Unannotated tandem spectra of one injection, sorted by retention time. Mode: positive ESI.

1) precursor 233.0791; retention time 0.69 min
Mz: 233.0774; h: 100
Mz: 163.0283; h: 27
Mz: 162.0127; h: 23
Mz: 84.9600; h: 18
Mz: 147.0319; h: 18
Mz: 188.9868; h: 18
Mz: 174.9747; h: 17
Mz: 136.9581; h: 16
Mz: 208.9744; h: 14
Mz: 100.9666; h: 13
Mz: 187.0325; h: 13
Mz: 165.0059; h: 12
Mz: 105.9356; h: 12
Mz: 188.1274; h: 12
Mz: 205.9916; h: 11
Mz: 82.0652; h: 11
Mz: 128.0746; h: 11
Mz: 146.9782; h: 11
Mz: 192.1054; h: 11
Mz: 139.9622; h: 10
Mz: 211.0094; h: 10
Mz: 101.0813; h: 10
Mz: 154.0981; h: 10
Mz: 181.0355; h: 10
Mz: 192.9632; h: 10
Mz: 143.9962; h: 10
Mz: 216.1461; h: 10
Mz: 157.1329; h: 10

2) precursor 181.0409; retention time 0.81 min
Mz: 141.9595; h: 100
Mz: 159.9704; h: 44
Mz: 97.9681; h: 24
Mz: 131.9737; h: 20
Mz: 161.0422; h: 19
Mz: 118.9419; h: 19
Mz: 150.0559; h: 19
Mz: 88.9327; h: 17
Mz: 164.1180; h: 16
Mz: 167.0248; h: 15
Mz: 112.0488; h: 14
Mz: 97.0118; h: 14
Mz: 108.9776; h: 12
Mz: 100.9442; h: 12
Mz: 119.0464; h: 12
Mz: 113.9617; h: 10
Mz: 84.9590; h: 10
Mz: 163.0245; h: 10
Mz: 134.0033; h: 9
Mz: 118.1407; h: 8
Mz: 95.0489; h: 8
Mz: 164.0556; h: 8
Mz: 167.0498; h: 7
Mz: 152.0591; h: 6
Mz: 115.9421; h: 5
Mz: 157.9648; h: 4

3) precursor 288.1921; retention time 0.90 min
Mz: 288.1924; h: 100
Mz: 191.0217; h: 24
Mz: 158.0776; h: 21
Mz: 164.9892; h: 15
Mz: 188.1778; h: 15
Mz: 225.0084; h: 14
Mz: 222.0113; h: 12
Mz: 100.0780; h: 12
Mz: 164.1068; h: 12
Mz: 118.9425; h: 12
Mz: 233.0372; h: 12
Mz: 188.9847; h: 10
Mz: 229.1046; h: 10
Mz: 205.0102; h: 10
Mz: 242.1527; h: 10
Mz: 84.0822; h: 10
Mz: 200.1364; h: 10
Mz: 140.1039; h: 9
Mz: 184.0287; h: 9
Mz: 165.0464; h: 9
Mz: 155.0016; h: 9
Mz: 170.9987; h: 9
Mz: 237.1632; h: 9
Mz: 259.0117; h: 9
Mz: 115.0857; h: 8
Mz: 124.0420; h: 8
Mz: 155.1459; h: 8
Mz: 171.1123; h: 8

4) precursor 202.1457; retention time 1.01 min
Mz: 156.1380; h: 100
Mz: 202.1449; h: 68
Mz: 113.9657; h: 42
Mz: 118.9428; h: 39
Mz: 136.9551; h: 39
Mz: 159.9661; h: 38
Mz: 157.1400; h: 37
Mz: 84.9605; h: 32
Mz: 131.9688; h: 28
Mz: 132.0986; h: 27
Mz: 156.1048; h: 24
Mz: 195.0617; h: 23
Mz: 166.9821; h: 22
Mz: 125.9629; h: 20
Mz: 97.9922; h: 20
Mz: 104.9624; h: 20
Mz: 118.9634; h: 19
Mz: 86.0968; h: 17
Mz: 116.9709; h: 17
Mz: 97.0641; h: 16
Mz: 184.0746; h: 16
Mz: 102.9723; h: 15
Mz: 122.1024; h: 15
Mz: 101.0537; h: 14
Mz: 135.0077; h: 14
Mz: 147.0150; h: 14
Mz: 173.0075; h: 14
Mz: 88.0731; h: 13

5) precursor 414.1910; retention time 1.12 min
Mz: 100.0752; h: 100
Mz: 204.0862; h: 55
Mz: 186.0760; h: 43
Mz: 138.0572; h: 35
Mz: 149.0593; h: 32
Mz: 370.0587; h: 22
Mz: 161.9648; h: 15
Mz: 411.3678; h: 15
Mz: 150.9906; h: 15
Mz: 217.0780; h: 15
Mz: 240.0521; h: 15
Mz: 108.9600; h: 14
Mz: 305.1426; h: 14
Mz: 310.0027; h: 14
Mz: 343.0267; h: 14
Mz: 110.0603; h: 14
Mz: 122.0875; h: 14
Mz: 267.1588; h: 14
Mz: 307.0805; h: 14
Mz: 144.0673; h: 13
Mz: 120.0857; h: 13
Mz: 168.0534; h: 13
Mz: 105.0304; h: 12
Mz: 166.0914; h: 12
Mz: 312.0739; h: 12
Mz: 238.9661; h: 12
Mz: 327.0089; h: 12
Mz: 331.1836; h: 12

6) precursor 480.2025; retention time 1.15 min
Mz: 166.0869; h: 100
Mz: 120.0808; h: 62
Mz: 121.0839; h: 15
Mz: 167.0909; h: 15
Mz: 149.0620; h: 8
Mz: 122.0666; h: 6
Mz: 272.1090; h: 6
Mz: 84.9609; h: 6
Mz: 225.0359; h: 5
Mz: 365.1442; h: 5
Mz: 261.0115; h: 4
Mz: 238.1691; h: 4

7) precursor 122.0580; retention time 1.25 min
Mz: 122.0572; h: 100
Mz: 84.9586; h: 19
Mz: 93.0350; h: 5
Mz: 97.9895; h: 5
Mz: 105.0698; h: 4
Mz: 103.0481; h: 4
Mz: 104.0570; h: 4
Mz: 80.0520; h: 4
Mz: 93.0671; h: 3
Mz: 80.0185; h: 2

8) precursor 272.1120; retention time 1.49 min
Mz: 272.1136; h: 100
Mz: 231.0198; h: 11
Mz: 173.0951; h: 10
Mz: 174.9891; h: 9
Mz: 80.9422; h: 8
Mz: 126.0909; h: 7
Mz: 199.0167; h: 7
Mz: 238.1038; h: 7
Mz: 130.0218; h: 7
Mz: 148.9112; h: 7
Mz: 215.0031; h: 7
Mz: 89.9411; h: 6
Mz: 138.0993; h: 6
Mz: 139.0041; h: 6
Mz: 249.9434; h: 6
Mz: 83.0858; h: 6
Mz: 130.9756; h: 6
Mz: 102.9715; h: 6
Mz: 204.0938; h: 6
Mz: 233.0343; h: 6
Mz: 112.1132; h: 6
Mz: 183.0177; h: 5
Mz: 255.1710; h: 5
Mz: 133.0652; h: 5
Mz: 223.0486; h: 5
Mz: 149.0513; h: 5
Mz: 154.9557; h: 4
Mz: 118.9278; h: 4

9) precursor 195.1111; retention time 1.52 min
Mz: 195.1127; h: 100
Mz: 84.9607; h: 11
Mz: 169.1333; h: 6
Mz: 135.0376; h: 5
Mz: 83.0511; h: 4
Mz: 134.9859; h: 4
Mz: 139.0784; h: 4
Mz: 177.0130; h: 3
Mz: 170.9747; h: 3
Mz: 178.0585; h: 3
Mz: 165.0643; h: 3
Mz: 95.0477; h: 3
Mz: 155.9785; h: 3
Mz: 171.0396; h: 3
Mz: 179.0802; h: 3
Mz: 142.0911; h: 3
Mz: 153.9350; h: 3
Mz: 85.0290; h: 3
Mz: 137.0278; h: 3
Mz: 107.0484; h: 2
Mz: 99.0588; h: 2
Mz: 161.0714; h: 2
Mz: 180.0086; h: 2
Mz: 184.0341; h: 2
Mz: 85.0439; h: 2
Mz: 128.9889; h: 2
Mz: 158.0159; h: 2
Mz: 100.9941; h: 2

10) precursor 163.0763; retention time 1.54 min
Mz: 84.9592; h: 100
Mz: 163.0782; h: 74
Mz: 105.0333; h: 46
Mz: 145.0158; h: 36
Mz: 118.9454; h: 31
Mz: 102.9702; h: 27
Mz: 142.0376; h: 19
Mz: 124.0486; h: 16
Mz: 148.1124; h: 15
Mz: 88.9453; h: 12
Mz: 131.0181; h: 12
Mz: 120.9921; h: 10
Mz: 152.9658; h: 8
Mz: 116.9817; h: 8

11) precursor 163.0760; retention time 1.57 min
Mz: 105.0332; h: 100
Mz: 84.9589; h: 92
Mz: 163.0799; h: 70
Mz: 113.0386; h: 20
Mz: 122.0170; h: 16
Mz: 97.0059; h: 14
Mz: 106.0387; h: 14
Mz: 130.9405; h: 13
Mz: 86.9582; h: 13
Mz: 145.0036; h: 12
Mz: 149.0696; h: 12
Mz: 100.9618; h: 11
Mz: 144.9598; h: 11
Mz: 118.9483; h: 10
Mz: 160.0755; h: 10
Mz: 114.9355; h: 10
Mz: 143.9953; h: 10
Mz: 133.0065; h: 9
Mz: 134.0944; h: 9
Mz: 126.9669; h: 7

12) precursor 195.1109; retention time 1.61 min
Mz: 195.1128; h: 100
Mz: 149.0119; h: 11
Mz: 169.1355; h: 9
Mz: 84.9421; h: 8
Mz: 156.0518; h: 8
Mz: 106.9914; h: 7
Mz: 163.0110; h: 6
Mz: 165.0573; h: 6
Mz: 99.0047; h: 6
Mz: 137.0217; h: 6
Mz: 163.1293; h: 6
Mz: 84.9561; h: 5
Mz: 145.0326; h: 5
Mz: 147.0030; h: 5
Mz: 129.0009; h: 5
Mz: 138.0657; h: 5
Mz: 176.9814; h: 5
Mz: 171.9619; h: 4
Mz: 142.0006; h: 4
Mz: 132.9761; h: 4
Mz: 157.9651; h: 3
Mz: 148.9660; h: 3

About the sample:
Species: Homo sapiens
Mass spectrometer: maXis
Material: stool
Extract: ethanol extraction
Clinical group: rotavirus vaccine responder
Recent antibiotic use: <1 week
Title: CMI - UVA Fecal Metabolomics 10.11.2018
Repository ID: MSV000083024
